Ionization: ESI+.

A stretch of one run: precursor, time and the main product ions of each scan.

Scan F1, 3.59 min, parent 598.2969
86.091	6
89.058	8
124.997	6
161.097	4
177.111	4
181.089	4
184.072	100
185.075	6
187.133	5
297.169	3
319.153	4
595.336	13
596.312	5
598.298	48

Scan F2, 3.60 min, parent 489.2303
89.057	6
133.068	2
145.099	3
177.110	2
185.126	3
191.073	3
193.124	2
319.139	10
389.192	3
426.204	3
431.228	3
487.146	3
487.245	5
489.229	100

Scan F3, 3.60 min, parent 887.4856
155.065	2
181.048	3
387.142	2
435.236	2
439.191	3
469.194	2
471.225	2
493.123	2
540.255	2
830.424	2
883.484	4
883.537	4
884.545	2
887.486	100

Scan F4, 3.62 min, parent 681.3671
89.056	2
101.056	1
181.121	1
184.068	1
187.080	1
351.200	2
351.220	2
352.218	2
376.111	1
661.401	1
679.209	2
679.367	1
679.409	2
681.367	100

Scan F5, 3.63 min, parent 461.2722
83.082	2
99.079	2
123.043	2
133.104	2
153.089	2
181.124	2
201.110	2
253.134	2
329.195	2
425.210	2
441.201	2
443.233	2
459.223	11
461.270	100

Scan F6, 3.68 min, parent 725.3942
215.127	1
216.131	1
351.213	1
365.153	1
379.206	1
390.651	1
505.210	1
537.273	1
706.425	1
722.279	1
722.441	2
723.384	1
723.444	2
725.393	100

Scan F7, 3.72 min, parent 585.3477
89.058	14
184.074	40
215.127	100
216.132	18
259.154	11
303.180	15
347.203	13
567.335	25
568.331	10
582.303	28
582.361	12
583.318	13
583.379	15
585.348	9

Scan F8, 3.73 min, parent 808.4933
89.056	10
125.095	13
133.085	15
134.087	10
215.127	92
216.128	20
259.146	11
303.178	21
389.186	10
391.218	10
791.477	25
792.468	13
805.391	21
808.494	100

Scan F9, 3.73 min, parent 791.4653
89.056	27
133.085	40
177.112	24
189.108	10
215.127	100
216.128	11
259.158	9
303.181	22
347.204	14
449.211	12
449.249	10
451.263	11
773.451	11
791.462	68

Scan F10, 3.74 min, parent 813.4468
145.087	1
215.123	1
349.188	1
367.208	1
413.217	1
625.345	1
792.487	1
809.486	2
810.416	1
810.486	1
810.526	1
811.412	1
811.474	1
813.447	100

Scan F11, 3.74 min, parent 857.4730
133.086	1
215.118	1
216.134	1
383.204	1
437.243	1
449.241	1
853.363	1
853.462	1
853.520	2
854.506	1
855.430	1
855.476	1
855.528	1
857.473	100

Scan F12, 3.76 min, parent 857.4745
133.082	1
215.130	2
216.134	1
669.361	1
836.486	1
853.521	3
854.522	2
855.446	1
855.520	1
857.474	100

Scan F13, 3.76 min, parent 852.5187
89.058	17
133.085	20
177.115	8
191.074	7
215.128	74
216.133	9
259.159	10
260.157	6
303.182	15
347.200	9
835.499	22
836.486	8
849.411	7
852.515	100

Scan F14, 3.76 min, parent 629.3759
83.085	9
89.057	18
109.098	8
133.084	12
177.111	15
215.128	100
216.128	11
259.151	12
303.182	25
347.210	10
611.357	26
612.369	21
627.265	7
627.331	15

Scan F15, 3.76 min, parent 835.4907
89.058	26
133.084	23
197.116	9
215.128	100
216.132	12
259.152	25
303.180	24
347.212	8
407.234	8
435.252	8
449.251	8
451.227	8
817.471	17
835.493	82

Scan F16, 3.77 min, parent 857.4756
215.127	1
216.128	1
233.123	1
413.210	1
419.206	1
465.240	1
469.238	1
669.368	1
853.445	1
853.521	3
854.512	1
855.467	1
855.508	1
857.474	100

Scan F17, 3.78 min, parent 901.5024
89.058	1
133.083	1
177.108	1
215.135	1
216.131	1
259.147	1
519.255	1
713.395	1
860.448	1
880.537	1
897.547	3
898.476	1
898.538	1
901.501	100

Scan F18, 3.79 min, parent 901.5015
133.085	1
215.130	2
216.130	1
713.387	1
897.547	3
898.489	1
898.558	2
899.543	1
901.501	100

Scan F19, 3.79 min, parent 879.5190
89.058	19
133.085	15
177.108	14
215.127	100
216.136	16
234.133	7
259.154	15
303.179	14
347.206	12
435.253	7
451.261	7
861.501	20
862.511	12
879.517	71

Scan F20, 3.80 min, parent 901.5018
133.085	1
215.128	2
293.127	1
507.289	1
577.335	1
713.394	1
880.518	1
882.529	1
897.552	3
898.551	2
899.473	2
899.522	1
899.570	1
901.501	100

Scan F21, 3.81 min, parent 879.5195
133.084	28
161.096	9
175.073	8
175.099	8
177.113	10
215.128	100
216.133	8
255.064	9
259.165	9
303.174	12
437.286	10
465.265	12
861.489	14
879.519	55

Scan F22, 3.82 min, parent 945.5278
89.057	1
177.113	1
215.127	2
757.425	1
924.541	1
941.493	1
941.575	6
942.512	1
942.583	2
943.490	1
943.575	1
945.528	100

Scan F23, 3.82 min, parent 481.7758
89.057	41
99.041	17
133.086	50
171.099	31
189.112	35
215.126	90
216.132	25
229.142	18
388.218	24
396.200	32
464.261	100
464.760	63
479.225	29
479.277	31

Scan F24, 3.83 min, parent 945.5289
215.129	2
216.132	1
303.179	1
451.257	1
924.547	1
941.477	1
941.580	5
942.514	1
942.585	2
943.523	1
943.565	1
945.528	100

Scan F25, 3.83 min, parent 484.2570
89.057	15
121.074	10
133.085	17
171.099	4
189.111	5
215.127	42
216.129	4
229.142	15
449.284	3
464.264	13
481.247	26
481.750	16
482.250	8
484.257	100

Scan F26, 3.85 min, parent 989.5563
101.062	1
133.084	2
177.113	2
215.128	4
216.130	1
260.158	1
347.202	1
391.224	1
665.222	1
985.607	5
986.603	1
986.634	1
987.607	1
989.556	100

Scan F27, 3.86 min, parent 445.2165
123.043	16
125.094	12
165.059	14
171.101	100
209.048	21
227.057	20
245.072	20
263.078	29
275.126	22
397.148	11
411.275	15
415.162	55
416.168	16
443.260	13

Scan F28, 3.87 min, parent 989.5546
133.081	2
177.111	1
215.129	4
216.134	1
347.206	1
552.197	1
801.447	2
968.579	2
985.508	2
985.598	5
986.523	2
986.618	3
987.586	1
989.555	100

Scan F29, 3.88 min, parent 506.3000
89.057	34
121.074	23
133.085	44
171.104	10
177.112	30
215.127	100
216.128	20
221.138	12
259.150	10
303.181	11
347.204	11
497.299	11
503.278	26
504.283	15

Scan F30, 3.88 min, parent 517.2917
89.057	42
125.094	21
133.085	32
171.100	21
177.113	10
215.129	100
216.132	16
391.233	10
398.217	11
420.236	10
508.284	74
508.788	29
514.260	11
515.256	12

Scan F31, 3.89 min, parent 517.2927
89.058	26
133.082	32
177.112	27
189.112	16
215.126	100
303.182	19
376.711	16
464.259	21
464.757	18
486.272	19
508.284	63
508.790	25
515.249	26
515.270	25

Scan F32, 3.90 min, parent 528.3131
89.057	31
121.075	17
133.084	45
177.111	23
187.115	12
215.127	100
216.131	14
303.182	10
391.231	12
508.287	18
519.311	16
525.274	19
525.773	13
526.275	10

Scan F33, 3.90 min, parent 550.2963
89.057	7
121.072	4
133.085	7
177.114	3
215.127	25
216.130	3
277.087	3
389.222	3
530.299	13
530.800	14
547.304	20
547.794	12
548.295	11
550.295	100

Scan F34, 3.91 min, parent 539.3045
89.058	17
121.075	10
125.095	11
133.084	21
143.105	12
177.114	16
215.128	100
519.304	12
530.300	54
530.798	35
531.293	10
536.273	17
537.335	67
539.297	11

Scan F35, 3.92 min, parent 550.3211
89.057	36
121.075	18
133.085	28
177.113	20
189.111	11
215.127	100
216.126	12
259.153	11
303.180	12
530.299	26
530.801	15
547.294	45
547.788	20
548.298	21

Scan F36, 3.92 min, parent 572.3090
89.058	6
125.093	3
133.087	4
215.128	19
229.144	8
552.312	14
552.816	8
553.315	4
555.335	5
561.824	5
569.302	17
569.804	10
570.337	6
572.308	100

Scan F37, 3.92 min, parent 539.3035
89.056	12
125.095	8
133.087	11
171.100	8
177.110	8
215.127	56
216.129	10
519.290	10
519.338	10
530.299	12
530.802	16
536.322	17
537.336	100
539.297	10

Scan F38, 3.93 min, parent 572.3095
89.057	9
133.085	14
177.112	6
215.127	33
229.144	6
259.157	5
552.313	14
552.812	5
553.326	5
569.301	26
569.802	9
569.834	7
570.305	12
572.309	100

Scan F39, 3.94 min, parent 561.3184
89.056	21
133.083	15
177.111	11
197.115	17
215.127	100
216.133	17
251.151	10
442.245	17
464.259	13
552.319	38
552.815	45
553.317	15
558.241	10
559.317	14

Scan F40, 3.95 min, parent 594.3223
89.057	6
121.073	3
133.085	5
215.125	20
216.130	3
303.178	3
574.329	7
574.830	10
583.331	6
583.833	3
591.320	23
591.828	7
592.323	8
594.323	100

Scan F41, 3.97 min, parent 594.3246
89.057	12
133.084	25
177.114	10
215.128	66
259.158	8
303.179	6
347.205	6
574.324	9
574.827	7
585.347	7
591.308	23
591.818	15
592.337	13
594.321	100

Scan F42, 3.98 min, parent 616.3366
89.058	8
133.086	10
177.109	8
215.128	33
413.976	5
475.995	5
540.003	6
596.338	7
596.840	6
613.331	20
613.828	8
613.860	8
614.345	11
616.338	100

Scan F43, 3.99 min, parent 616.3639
89.058	42
121.074	22
133.083	27
177.113	32
215.127	100
216.129	16
221.135	15
540.006	15
596.336	13
607.365	12
607.857	12
613.329	27
613.829	34
614.339	23

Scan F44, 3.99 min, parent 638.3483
89.057	4
133.084	4
177.111	4
215.130	17
229.146	2
309.204	2
581.323	3
618.354	6
618.856	4
627.866	4
635.348	29
635.869	14
636.364	17
638.346	100

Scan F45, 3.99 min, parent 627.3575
89.058	15
133.084	15
177.111	14
189.112	14
215.128	100
216.127	14
508.282	15
542.016	13
542.308	14
618.351	31
618.851	42
624.031	46
624.326	30
625.365	15

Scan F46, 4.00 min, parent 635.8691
89.057	36
177.111	19
184.074	17
215.128	100
259.152	19
349.190	18
618.354	43
618.862	20
627.353	26
627.857	23
633.331	27
633.383	19
634.365	21
635.872	75

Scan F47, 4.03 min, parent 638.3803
89.058	18
121.076	12
133.084	38
177.111	21
184.076	14
199.132	15
215.126	100
216.131	12
259.155	21
303.181	19
635.360	72
635.860	17
636.371	33
636.851	16

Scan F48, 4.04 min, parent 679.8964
89.058	18
133.083	44
215.128	100
233.072	19
259.135	18
347.180	29
351.213	32
353.236	65
651.368	18
662.383	22
662.881	23
671.391	22
677.376	67
678.372	22

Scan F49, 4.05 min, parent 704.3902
123.043	7
159.080	5
177.111	10
215.127	25
265.170	4
273.141	5
317.192	7
332.230	5
333.168	4
684.387	6
701.382	12
701.909	19
702.403	25
704.383	100

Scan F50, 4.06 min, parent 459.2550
89.057	6
177.111	5
183.100	6
207.087	4
209.119	4
217.143	8
269.141	4
284.149	4
301.165	6
303.085	4
443.245	6
443.273	5
457.242	9
459.254	100

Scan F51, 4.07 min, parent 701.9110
89.058	24
133.086	18
177.113	25
215.126	100
326.225	20
352.214	17
375.179	20
409.211	23
435.253	16
644.357	16
698.418	17
699.346	22
700.375	20
701.916	20

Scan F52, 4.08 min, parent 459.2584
85.099	8
109.102	8
137.102	11
183.102	7
247.130	8
275.156	7
355.670	7
416.272	8
419.210	7
441.255	13
443.269	11
457.239	16
457.282	12
459.256	100

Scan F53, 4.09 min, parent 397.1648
123.044	11
151.039	9
163.039	15
175.037	52
176.039	7
202.100	6
245.117	100
246.121	15
267.127	6
327.086	13
361.236	12
395.198	9
395.245	13
397.166	89

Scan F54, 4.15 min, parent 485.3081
99.079	1
123.041	2
123.081	3
155.102	2
163.153	2
213.150	2
215.127	3
279.160	2
327.179	2
471.186	2
482.267	2
482.313	2
483.256	13
485.310	100

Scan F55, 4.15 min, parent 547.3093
87.042	10
89.057	9
95.045	9
121.098	11
133.087	11
191.104	9
215.123	11
220.140	9
291.176	9
464.284	10
508.364	13
544.320	17
545.321	40
547.309	100

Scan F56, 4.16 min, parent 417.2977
83.083	16
97.100	9
125.095	20
135.083	10
145.104	10
171.100	11
218.180	7
227.125	17
253.213	11
328.240	8
381.226	12
397.209	8
399.240	14
415.234	100

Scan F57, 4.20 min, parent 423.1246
79.050	6
108.042	9
123.043	6
130.015	7
135.089	7
139.111	61
140.114	9
156.009	25
285.019	100
286.022	10
287.020	38
421.197	7
421.255	32
423.124	53

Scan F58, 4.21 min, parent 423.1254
83.047	5
108.042	10
130.016	6
139.111	61
156.011	20
235.127	7
268.123	10
285.021	99
286.025	12
287.018	28
293.176	6
420.233	5
421.254	29
423.127	100

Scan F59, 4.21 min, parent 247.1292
79.054	6
95.045	6
126.036	5
133.102	5
188.099	6
189.132	7
191.097	7
195.029	8
197.040	6
204.069	6
217.012	8
230.159	6
236.126	7
247.129	100

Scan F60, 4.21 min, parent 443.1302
132.014	5
133.062	6
139.111	45
156.010	29
268.123	18
285.020	100
286.029	8
287.016	40
289.016	6
409.258	5
423.123	67
424.132	9
425.122	32
441.243	16

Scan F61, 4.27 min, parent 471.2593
97.099	11
133.086	12
153.092	20
155.070	13
181.121	17
199.133	11
209.118	19
213.111	10
227.132	18
453.246	13
468.274	12
469.232	18
469.277	10
471.261	100

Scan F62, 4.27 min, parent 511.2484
89.056	10
133.087	8
143.105	16
197.115	7
199.132	7
207.140	9
225.145	7
227.169	8
253.145	9
268.129	8
508.293	15
508.802	10
509.302	21
511.251	100

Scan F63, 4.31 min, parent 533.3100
93.068	7
165.088	8
233.071	8
239.166	22
265.103	7
317.165	7
325.188	7
515.293	7
518.311	8
530.304	28
530.801	30
531.289	44
531.360	13
533.312	100

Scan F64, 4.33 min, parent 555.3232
89.057	17
167.108	8
179.068	8
184.072	18
189.126	7
213.115	9
303.183	8
321.240	8
401.219	11
552.315	46
552.817	16
553.277	15
553.311	25
555.325	100

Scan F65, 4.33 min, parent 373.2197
93.065	10
99.078	14
109.105	12
127.109	9
171.121	9
229.133	9
235.098	8
267.151	9
271.131	10
338.252	9
346.244	8
353.236	14
371.246	26
373.220	100

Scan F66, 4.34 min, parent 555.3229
89.057	11
125.095	18
133.097	12
184.073	68
199.136	12
221.149	12
240.172	11
538.287	11
552.320	63
552.378	12
552.816	14
553.256	18
553.310	44
555.318	100

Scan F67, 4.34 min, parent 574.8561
89.056	48
133.083	70
143.103	40
155.105	85
199.131	50
239.161	63
251.126	44
251.167	38
277.209	37
339.252	35
572.298	47
572.341	38
573.309	100
573.355	56

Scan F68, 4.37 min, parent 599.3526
89.058	6
107.086	6
133.084	7
199.131	9
215.130	5
239.165	9
277.218	5
321.205	5
587.831	5
596.345	32
596.841	20
597.315	14
597.347	12
599.349	100

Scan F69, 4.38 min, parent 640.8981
187.129	39
189.048	37
197.122	37
199.137	63
239.164	64
277.215	77
321.239	50
614.378	49
614.887	36
621.341	42
637.392	100
638.394	60
639.320	57
639.362	77

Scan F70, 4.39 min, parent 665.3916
131.084	6
184.071	5
199.133	6
237.138	5
267.142	6
605.336	6
636.885	6
650.396	6
662.379	27
662.882	20
663.343	19
663.383	16
663.885	10
665.390	100

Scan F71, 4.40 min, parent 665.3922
89.057	13
133.085	6
177.114	6
199.132	17
239.165	12
269.152	6
544.322	6
586.343	7
653.379	8
662.378	43
662.889	27
663.330	7
663.392	23
665.391	100

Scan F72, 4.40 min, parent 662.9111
93.067	34
155.104	37
197.116	46
199.129	54
277.100	35
415.233	43
645.390	32
651.379	34
659.369	54
659.397	47
660.351	63
660.391	53
661.310	33
661.383	100

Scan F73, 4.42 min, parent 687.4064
133.085	6
161.127	6
239.167	6
277.215	5
321.248	8
588.836	7
658.909	5
684.401	22
684.900	15
685.342	13
685.404	18
685.854	6
685.890	6
687.403	100

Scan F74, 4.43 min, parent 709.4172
89.058	7
149.134	5
184.070	8
215.129	9
239.160	14
247.125	5
251.141	8
565.312	5
680.924	6
706.410	19
706.905	11
706.938	10
707.418	19
709.418	100

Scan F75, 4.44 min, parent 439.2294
99.041	6
127.113	5
139.109	10
147.117	6
163.111	5
251.129	5
294.113	11
312.127	12
341.158	5
423.129	9
436.271	17
437.254	17
437.281	12
439.229	100

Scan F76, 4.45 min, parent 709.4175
107.086	12
125.092	9
151.119	10
184.073	15
199.131	10
215.122	21
265.138	11
610.361	10
706.417	32
706.916	17
707.384	32
707.433	25
707.473	13
709.420	100

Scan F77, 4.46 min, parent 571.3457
89.057	5
95.046	5
125.093	5
133.082	5
215.145	5
231.123	6
397.216	5
535.359	5
553.280	6
568.314	7
569.260	7
569.314	8
569.806	5
571.346	100

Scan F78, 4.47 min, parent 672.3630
83.080	12
133.087	12
137.096	19
171.072	11
201.110	22
202.117	12
211.092	14
215.127	44
227.126	13
317.168	11
669.347	50
669.875	33
670.381	20
672.360	100

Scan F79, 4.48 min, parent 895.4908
267.192	3
347.214	3
439.186	3
474.280	4
479.280	3
495.338	3
549.355	3
679.398	3
891.453	5
891.517	7
892.505	4
893.477	7
893.548	6
895.492	100

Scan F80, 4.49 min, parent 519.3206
89.057	9
111.077	11
137.092	12
157.120	11
177.116	11
199.131	9
211.131	8
213.124	10
215.133	10
260.129	8
349.188	11
373.222	12
517.275	44
519.327	100

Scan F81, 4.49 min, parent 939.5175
133.087	4
215.127	8
259.159	2
317.190	2
419.243	3
431.282	2
455.207	3
507.288	3
935.498	7
935.566	5
936.576	4
937.505	3
937.580	4
939.518	100

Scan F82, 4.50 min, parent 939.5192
167.069	3
207.067	3
215.126	12
216.133	3
259.149	3
478.297	3
493.248	3
601.294	3
627.343	3
935.477	4
935.549	6
936.562	7
937.516	6
939.518	100

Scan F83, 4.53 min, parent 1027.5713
177.108	2
215.126	7
227.128	2
259.151	3
279.104	2
433.255	2
523.272	2
529.351	2
643.260	2
839.480	2
1023.605	8
1024.604	4
1025.586	4
1027.572	100

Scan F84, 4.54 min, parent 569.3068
133.085	8
177.115	8
215.127	26
216.128	9
303.184	6
464.262	6
557.292	6
565.823	6
566.293	34
566.374	35
566.803	13
567.304	26
567.370	9
569.305	100

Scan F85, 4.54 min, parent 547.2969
97.100	9
121.075	13
125.099	9
133.083	7
171.102	11
177.115	7
215.126	67
216.132	23
265.137	10
347.204	9
544.286	17
545.284	16
545.336	28
547.292	100

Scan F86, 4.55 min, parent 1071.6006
215.125	4
216.125	2
259.155	2
303.175	2
548.294	2
603.333	2
643.271	2
916.425	2
1067.575	3
1067.642	5
1068.650	3
1069.605	2
1069.663	3
1071.599	100

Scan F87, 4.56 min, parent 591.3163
89.058	6
125.096	5
169.123	6
171.100	6
215.128	35
216.130	7
227.129	7
379.209	6
573.347	6
588.318	32
588.811	9
589.312	18
589.380	8
591.318	100

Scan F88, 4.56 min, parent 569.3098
89.058	17
133.086	23
171.102	8
197.118	9
215.128	96
216.130	9
259.152	12
303.181	12
549.317	14
566.295	31
566.373	40
566.798	13
567.312	24
569.306	100

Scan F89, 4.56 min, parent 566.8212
87.043	12
89.056	15
93.068	16
125.092	27
145.086	12
171.100	12
189.041	15
189.114	22
199.134	12
215.129	100
217.147	12
259.156	15
563.361	44
564.356	40

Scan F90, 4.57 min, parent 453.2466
95.081	3
137.056	4
138.057	3
153.090	3
163.111	3
177.122	3
207.059	2
227.126	8
433.258	4
433.295	4
437.252	3
451.187	4
451.264	29
453.246	100

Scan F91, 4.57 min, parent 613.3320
125.096	8
133.087	9
171.100	6
189.106	6
215.127	37
216.134	5
227.132	5
259.155	5
508.281	5
593.339	8
610.322	26
610.833	15
611.308	15
613.331	100
